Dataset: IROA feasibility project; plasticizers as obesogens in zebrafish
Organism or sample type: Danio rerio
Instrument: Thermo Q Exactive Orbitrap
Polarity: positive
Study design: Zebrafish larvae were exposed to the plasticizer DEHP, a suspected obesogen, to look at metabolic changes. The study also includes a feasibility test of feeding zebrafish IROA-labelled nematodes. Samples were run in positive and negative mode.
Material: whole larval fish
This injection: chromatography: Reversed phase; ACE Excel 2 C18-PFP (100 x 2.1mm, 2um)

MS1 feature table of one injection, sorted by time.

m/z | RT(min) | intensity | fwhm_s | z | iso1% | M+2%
94.065 | 16.88 | 9.6e4 | 25 | - | - | -
141.072 | 16.88 | 5.9e4 | 21 | - | - | -
122.096 | 16.88 | 4.3e4 | 19 | - | - | -
72.081 | 16.88 | 7.0e4 | 24 | - | - | -
295.226 | 16.88 | 4.1e4 | 21 | - | - | -
156.042 | 16.89 | 2.1e5 | 23 | - | - | -
172.152 | 16.89 | 3.6e4 | 75 | - | - | -
137.107 | 16.89 | 3.9e4 | 19 | - | - | -
700.595 | 16.90 | 5.3e4 | 20 | - | - | -
248.170 | 16.90 | 1.4e5 | 76 | - | - | -
167.100 | 16.91 | 7.5e4 | 137 | - | - | -
82.945 | 16.91 | 4.3e4 | 31 | - | - | -
71.060 | 16.92 | 7.3e4 | 43 | - | - | -
100.076 | 16.92 | 3.6e4 | 27 | - | - | -
88.076 | 16.92 | 1.9e5 | 23 | 1 | 6 | -
102.074 | 16.92 | 2.5e5 | 52 | - | - | -
90.526 | 16.92 | 7.5e4 | 8 | - | - | -
123.092 | 16.93 | 1.4e5 | 24 | - | - | -
139.097 | 16.93 | 4.1e4 | 19 | - | - | -
104.107 | 16.95 | 1.3e5 | 28 | - | - | -
122.547 | 16.95 | 1.1e5 | 20 | - | - | -
108.081 | 16.95 | 9.9e4 | 19 | - | - | -
133.076 | 16.95 | 6.3e4 | 19 | - | - | -
81.521 | 16.95 | 4.5e4 | 13 | - | - | -
167.012 | 16.95 | 4.2e4 | 24 | - | - | -
111.066 | 16.95 | 1.3e5 | 23 | - | - | -
74.096 | 16.95 | 7.9e4 | 125 | - | - | -
130.061 | 16.98 | 4.4e4 | 68 | - | - | -
226.951 | 16.98 | 9.8e4 | 28 | - | - | -
230.139 | 16.98 | 8.2e4 | 31 | - | - | -
216.922 | 16.99 | 9.2e4 | 24 | - | - | -
90.526 | 17.00 | 6.6e4 | 1 | - | - | -
90.976 | 17.01 | 1.9e5 | 16 | - | - | -
112.087 | 17.02 | 2.8e5 | 1 | - | - | -
128.082 | 17.02 | 2.0e5 | 1 | - | - | -
151.097 | 17.02 | 1.2e5 | 1 | - | - | -
115.086 | 17.02 | 8.6e4 | 14 | - | - | -
86.060 | 17.02 | 7.6e4 | 2 | - | - | -
76.039 | 17.02 | 6.5e4 | 2 | - | - | -
129.066 | 17.02 | 6.4e4 | 17 | - | - | -
142.098 | 17.02 | 6.0e4 | 20 | - | - | -
117.066 | 17.02 | 2.8e5 | 2 | - | - | -
98.047 | 17.02 | 1.3e5 | 1 | - | - | -
177.077 | 17.02 | 1.2e5 | 5 | - | - | -
127.086 | 17.02 | 6.6e4 | 3 | - | - | -
97.052 | 17.02 | 1.7e5 | 2 | - | - | -
114.068 | 17.02 | 1.2e5 | 2 | - | - | -
165.078 | 17.02 | 1.2e5 | 3 | - | - | -
141.079 | 17.02 | 6.2e4 | 2 | - | - | -
181.108 | 17.02 | 4.9e4 | 2 | - | - | -
233.126 | 17.02 | 4.2e4 | 1 | - | - | -
164.106 | 17.02 | 3.6e4 | 2 | - | - | -
154.098 | 17.03 | 1.3e5 | 4 | - | - | -
169.085 | 17.03 | 6.9e4 | 2 | - | - | -
164.082 | 17.03 | 4.1e4 | 3 | - | - | -
100.063 | 17.03 | 2.7e5 | 3 | - | - | -
80.050 | 17.03 | 2.6e5 | 4 | - | - | -
162.090 | 17.03 | 1.4e5 | 2 | - | - | -
100.052 | 17.03 | 1.0e5 | 5 | - | - | -
73.052 | 17.03 | 2.5e5 | 4 | - | - | -
152.082 | 17.03 | 2.4e5 | 6 | - | - | -
138.102 | 17.03 | 2.1e5 | 3 | - | - | -
135.067 | 17.03 | 1.4e5 | 9 | - | - | -
147.067 | 17.03 | 1.4e5 | 5 | - | - | -
119.060 | 17.03 | 1.2e5 | 24 | - | - | -
150.103 | 17.03 | 8.9e4 | 4 | - | - | -
119.048 | 17.03 | 4.1e4 | 2 | - | - | -
116.037 | 17.03 | 4.0e4 | 2 | - | - | -
178.084 | 17.04 | 1.5e5 | 5 | - | - | -
112.050 | 17.04 | 1.2e5 | 4 | - | - | -
139.074 | 17.04 | 8.9e4 | 3 | - | - | -
97.063 | 17.04 | 8.0e4 | 5 | - | - | -
193.103 | 17.04 | 4.0e4 | 2 | - | - | -
106.040 | 17.04 | 1.0e5 | 4 | - | - | -
72.068 | 17.04 | 5.9e4 | 3 | - | - | -
75.055 | 17.04 | 3.6e4 | 2 | - | - | -
199.085 | 17.04 | 1.7e5 | 4 | - | - | -
107.030 | 17.04 | 8.9e4 | 2 | - | - | -
188.092 | 17.04 | 7.5e4 | 5 | - | - | -
183.064 | 17.04 | 6.3e4 | 5 | - | - | -
187.097 | 17.04 | 5.9e4 | 4 | - | - | -
117.032 | 17.04 | 4.0e4 | 3 | - | - | -
159.066 | 17.05 | 2.7e5 | 5 | - | - | -
191.092 | 17.05 | 2.6e5 | 4 | - | - | -
200.093 | 17.05 | 2.3e5 | 5 | - | - | -
166.085 | 17.05 | 1.8e5 | 5 | - | - | -
150.090 | 17.05 | 8.2e4 | 2 | - | - | -
174.148 | 17.05 | 6.9e4 | 1 | - | - | -
214.109 | 17.05 | 6.4e4 | 4 | - | - | -
221.122 | 17.05 | 4.7e4 | 1 | - | - | -
85.076 | 17.05 | 4.6e4 | 2 | - | - | -
133.102 | 17.05 | 3.9e4 | 2 | - | - | -
171.066 | 17.05 | 3.6e4 | 3 | - | - | -
215.116 | 17.05 | 2.4e5 | 6 | - | - | -
137.058 | 17.05 | 6.5e4 | 4 | - | - | -
90.055 | 17.05 | 4.5e4 | 2 | - | - | -
164.094 | 17.05 | 3.9e4 | 3 | - | - | -
154.061 | 17.05 | 3.8e4 | 2 | - | - | -
122.047 | 17.05 | 2.7e5 | 4 | - | - | -
109.040 | 17.05 | 1.7e5 | 5 | - | - | -
146.071 | 17.05 | 9.4e4 | 5 | - | - | -
94.040 | 17.05 | 7.6e4 | 5 | - | - | -
198.107 | 17.05 | 7.4e4 | 6 | - | - | -
190.084 | 17.05 | 4.4e4 | 2 | - | - | -
145.051 | 17.05 | 3.6e4 | 6 | - | - | -
164.101 | 17.06 | 9.8e4 | 7 | - | - | -
137.094 | 17.06 | 7.4e4 | 7 | - | - | -
101.060 | 17.06 | 4.3e4 | 4 | - | - | -
81.026 | 17.06 | 1.3e5 | 2 | - | - | -
194.116 | 17.06 | 8.1e4 | 5 | - | - | -
85.053 | 17.06 | 6.8e4 | 6 | - | - | -
127.063 | 17.06 | 5.0e4 | 5 | - | - | -
81.025 | 17.06 | 1.5e5 | 3 | - | - | -
115.050 | 17.06 | 1.5e5 | 6 | - | - | -
179.031 | 17.06 | 5.0e4 | 2 | - | - | -
127.050 | 17.06 | 3.7e4 | 5 | - | - | -
178.112 | 17.06 | 3.5e4 | 1 | - | - | -
148.074 | 17.07 | 2.2e5 | 7 | - | - | -
225.098 | 17.07 | 1.0e5 | 6 | - | - | -
99.082 | 17.07 | 4.8e4 | 1 | - | - | -
104.037 | 17.07 | 1.6e5 | 5 | - | - | -
168.089 | 17.07 | 1.4e5 | 6 | - | - | -
120.068 | 17.07 | 1.2e5 | 5 | - | - | -
248.113 | 17.07 | 9.1e4 | 5 | - | - | -
141.066 | 17.07 | 6.4e4 | 4 | - | - | -
179.156 | 17.07 | 5.2e4 | 2 | - | - | -
99.031 | 17.07 | 3.6e4 | 1 | - | - | -
173.082 | 17.08 | 1.5e5 | 6 | - | - | -
81.065 | 17.08 | 1.4e5 | 4 | - | - | -
176.046 | 17.08 | 3.8e4 | 2 | - | - | -
175.086 | 17.08 | 1.9e5 | 5 | - | - | -
230.135 | 17.08 | 7.5e4 | 5 | - | - | -
191.112 | 17.08 | 5.5e4 | 3 | - | - | -
166.061 | 17.08 | 1.9e5 | 5 | - | - | -
134.060 | 17.08 | 1.4e5 | 7 | - | - | -
176.167 | 17.09 | 4.6e4 | 2 | - | - | -
135.119 | 17.09 | 5.0e4 | 2 | - | - | -
154.092 | 17.10 | 1.3e5 | 9 | - | - | -
109.065 | 17.10 | 2.8e5 | 5 | - | - | -
82.042 | 17.10 | 2.2e5 | 7 | - | - | -
180.089 | 17.10 | 1.2e5 | 7 | - | - | -
107.031 | 17.11 | 1.0e5 | 4 | - | - | -
107.092 | 17.11 | 6.6e4 | 2 | - | - | -
113.066 | 17.11 | 2.2e5 | 8 | - | - | -
127.069 | 17.11 | 2.0e5 | 7 | - | - | -
85.059 | 17.11 | 1.6e5 | 7 | - | - | -
176.170 | 17.11 | 4.9e4 | 2 | - | - | -
150.066 | 17.11 | 2.0e5 | 8 | - | - | -
166.108 | 17.11 | 1.3e5 | 8 | - | - | -
125.034 | 17.12 | 7.7e4 | 7 | - | - | -
123.043 | 17.13 | 1.9e5 | 3 | - | - | -
93.034 | 17.13 | 3.8e4 | 1 | - | - | -
149.072 | 17.13 | 2.1e5 | 11 | - | - | -
207.087 | 17.13 | 1.1e5 | 8 | - | - | -
95.024 | 17.13 | 5.1e4 | 2 | - | - | -
99.051 | 17.14 | 1.4e5 | 3 | - | - | -
177.102 | 17.14 | 1.7e5 | 7 | - | - | -
149.033 | 17.14 | 1.5e5 | 6 | - | - | -
161.138 | 17.14 | 1.1e5 | 5 | - | - | -
244.138 | 17.14 | 8.8e4 | 6 | - | - | -
81.041 | 17.15 | 1.5e5 | 1 | - | - | -
120.089 | 17.15 | 4.3e4 | 1 | - | - | -
149.132 | 17.16 | 1.4e5 | 2 | - | - | -
81.026 | 17.16 | 9.3e4 | 3 | - | - | -
107.031 | 17.16 | 3.9e4 | 4 | - | - | -
98.071 | 17.17 | 8.4e4 | 1 | - | - | -
176.166 | 17.17 | 4.9e4 | 2 | - | - | -
124.076 | 17.18 | 1.9e5 | 12 | - | - | -
80.033 | 17.18 | 1.2e5 | 12 | - | - | -
178.108 | 17.19 | 6.7e4 | 2 | - | - | -
153.077 | 17.19 | 5.4e4 | 5 | - | - | -
175.098 | 17.19 | 1.7e5 | 7 | - | - | -
133.059 | 17.19 | 1.2e5 | 5 | - | - | -
151.088 | 17.19 | 9.1e4 | 10 | - | - | -
151.082 | 17.19 | 3.7e4 | 6 | - | - | -
120.089 | 17.20 | 4.8e4 | 7 | - | - | -
137.082 | 17.22 | 5.0e4 | 2 | - | - | -
94.078 | 17.23 | 8.1e4 | 3 | - | - | -
161.134 | 17.23 | 1.7e5 | 6 | - | - | -
123.113 | 17.23 | 8.2e4 | 5 | - | - | -
172.152 | 17.23 | 3.6e4 | 3 | - | - | -
135.122 | 17.23 | 2.5e5 | 3 | - | - | -
81.065 | 17.23 | 3.9e4 | 3 | - | - | -
111.075 | 17.24 | 4.7e4 | 8 | - | - | -
95.050 | 17.24 | 1.4e5 | 11 | - | - | -
121.053 | 17.24 | 1.2e5 | 11 | - | - | -
147.066 | 17.24 | 3.7e4 | 2 | - | - | -
149.032 | 17.24 | 8.4e4 | 2 | - | - | -
163.089 | 17.25 | 1.2e5 | 8 | - | - | -
124.064 | 17.25 | 7.7e4 | 6 | - | - | -
85.052 | 17.25 | 5.5e4 | 4 | - | - | -
135.038 | 17.25 | 3.0e5 | 6 | 1 | 5 | -
118.052 | 17.25 | 6.8e4 | 11 | - | - | -
85.018 | 17.25 | 4.3e4 | 3 | - | - | -
135.121 | 17.28 | 1.6e5 | 6 | - | - | -
161.138 | 17.28 | 8.0e4 | 2 | - | - | -
161.030 | 17.28 | 7.6e4 | 3 | - | - | -
123.115 | 17.28 | 5.6e4 | 4 | - | - | -
94.077 | 17.28 | 5.6e4 | 8 | - | - | -
123.044 | 17.29 | 4.4e4 | 3 | - | - | -
94.029 | 17.30 | 5.7e4 | 2 | - | - | -
86.024 | 17.31 | 1.7e5 | 3 | - | - | -
161.026 | 17.32 | 4.1e4 | 2 | - | - | -
135.036 | 17.32 | 9.5e4 | 5 | - | - | -
86.037 | 17.33 | 6.7e4 | 8 | - | - | -
161.135 | 17.33 | 5.0e4 | 3 | - | - | -
94.048 | 17.34 | 5.0e4 | 2 | - | - | -
70.029 | 17.34 | 7.3e4 | 12 | - | - | -
81.041 | 17.36 | 5.1e4 | 6 | - | - | -
85.035 | 17.36 | 6.5e4 | 5 | - | - | -
85.061 | 17.38 | 4.4e4 | 6 | - | - | -
85.020 | 17.42 | 4.7e4 | 7 | - | - | -
81.041 | 17.44 | 5.8e4 | 3 | - | - | -
